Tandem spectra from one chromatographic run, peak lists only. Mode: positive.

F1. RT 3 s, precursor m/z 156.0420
72.9372 4
73.9375 2
74.0966 15
90.9474 3
96.9372 1
113.9635 5
114.9656 3
130.0626 12
131.9742 3
132.9581 3
132.9760 5
156.0419 100

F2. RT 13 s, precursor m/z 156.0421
72.9372 5
73.9378 2
74.0965 17
90.9476 3
113.9635 9
114.9650 5
115.9638 2
130.0626 10
131.9743 2
132.9583 3
132.9757 4
141.9590 2
142.9664 2
156.0419 100

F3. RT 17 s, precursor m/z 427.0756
98.9752 5
158.9963 5
170.9959 11
177.0067 4
185.0117 5
189.0067 9
201.0065 6
213.0076 4
219.0175 8
237.0281 8
261.0279 45
279.0384 100
307.0335 6
321.0492 22

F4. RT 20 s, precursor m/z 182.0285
73.0285 2
80.9451 3
85.0284 3
97.0284 8
98.9752 4
116.9661 12
117.0199 3
119.0174 4
130.9818 13
143.0015 2
144.9970 12
156.9971 7
159.0129 100
161.0123 3

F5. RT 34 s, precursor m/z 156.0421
72.9372 10
73.9378 3
74.0966 14
90.9477 3
91.9483 2
96.9377 2
113.9634 8
114.9660 7
115.9638 5
130.0625 11
131.9742 3
132.9764 5
141.9694 4
156.0419 100

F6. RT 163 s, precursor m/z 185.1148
56.9650 1
84.9597 50
102.9702 10
114.9560 1
116.0016 3
117.9795 2
120.9805 4
125.9861 3
134.0124 3
143.9963 13
162.0073 16
168.1985 1
180.0186 1
185.1145 100

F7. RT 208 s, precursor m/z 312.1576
108.9240 3
193.0429 3
227.0910 5
228.0993 6
241.0726 4
255.0878 7
255.1236 22
256.0969 7
269.1020 4
279.1029 3
283.1180 41
284.1258 43
297.1335 4
312.1577 100

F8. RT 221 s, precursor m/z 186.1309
61.0107 30
62.9899 6
74.0965 18
75.0262 18
77.0052 6
79.0211 66
84.9595 30
93.0366 59
95.0157 31
102.9701 9
107.0520 11
145.1043 19
163.1146 100
181.1246 8

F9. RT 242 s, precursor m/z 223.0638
93.1285 18
199.9962 23
223.0636 100

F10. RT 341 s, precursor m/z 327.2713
59.0663 5
77.0056 11
89.0596 9
95.0157 100
109.0186 6
113.0261 8
240.9091 8
258.0262 7
307.2844 8
310.3097 14
327.2697 21

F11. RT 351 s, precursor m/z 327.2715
69.0701 4
72.9888 3
77.0053 16
89.0593 4
95.0157 100
111.1164 4
113.0261 5
119.9530 4
180.9886 4
310.3099 17
327.2705 32

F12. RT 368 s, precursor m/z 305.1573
90.9768 6
99.0963 5
305.1570 100

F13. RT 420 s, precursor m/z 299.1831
88.9129 6
253.1778 8
299.1822 100

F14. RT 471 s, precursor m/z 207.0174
115.9639 100
116.9718 6
124.0868 4
133.9744 33
148.0862 2
156.9901 5
165.1132 4
165.9904 7
184.0016 13

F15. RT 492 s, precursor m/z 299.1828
73.0521 5
91.9052 10
169.1867 8
253.1766 14
299.1827 100

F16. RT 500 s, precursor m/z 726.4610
50.9280 5
91.9014 11
91.9074 12
137.0180 7
249.0794 7
264.2054 7
275.9547 7
568.4125 7
685.4349 100
688.9214 8

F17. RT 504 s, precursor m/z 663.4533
57.0703 22
80.9083 4
137.1331 4
147.1168 5
327.0785 28
336.1020 5
383.1409 45
391.2631 5
439.2030 53
495.2649 100
551.3276 39
607.3902 14

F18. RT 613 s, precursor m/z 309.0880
90.9765 2
121.9660 4
138.9927 3
186.9924 4
204.0186 4
210.0083 5
227.0350 14
228.0188 12
229.0143 11
245.0450 2
251.0357 3
268.0614 100
309.0883 12

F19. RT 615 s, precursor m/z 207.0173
115.9639 100
116.9717 6
133.9744 36
156.9904 5
165.9907 8
184.0013 14

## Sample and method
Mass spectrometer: Q Exactive
Preparation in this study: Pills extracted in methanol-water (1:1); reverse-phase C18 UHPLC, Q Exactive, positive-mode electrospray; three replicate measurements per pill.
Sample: drug class: phosphodiesterase 5 inhibitor; material: drug tablet or capsule; extract: methanol-water (1:1); method: C18 reverse phase, positive ESI, Q Exactive
Study: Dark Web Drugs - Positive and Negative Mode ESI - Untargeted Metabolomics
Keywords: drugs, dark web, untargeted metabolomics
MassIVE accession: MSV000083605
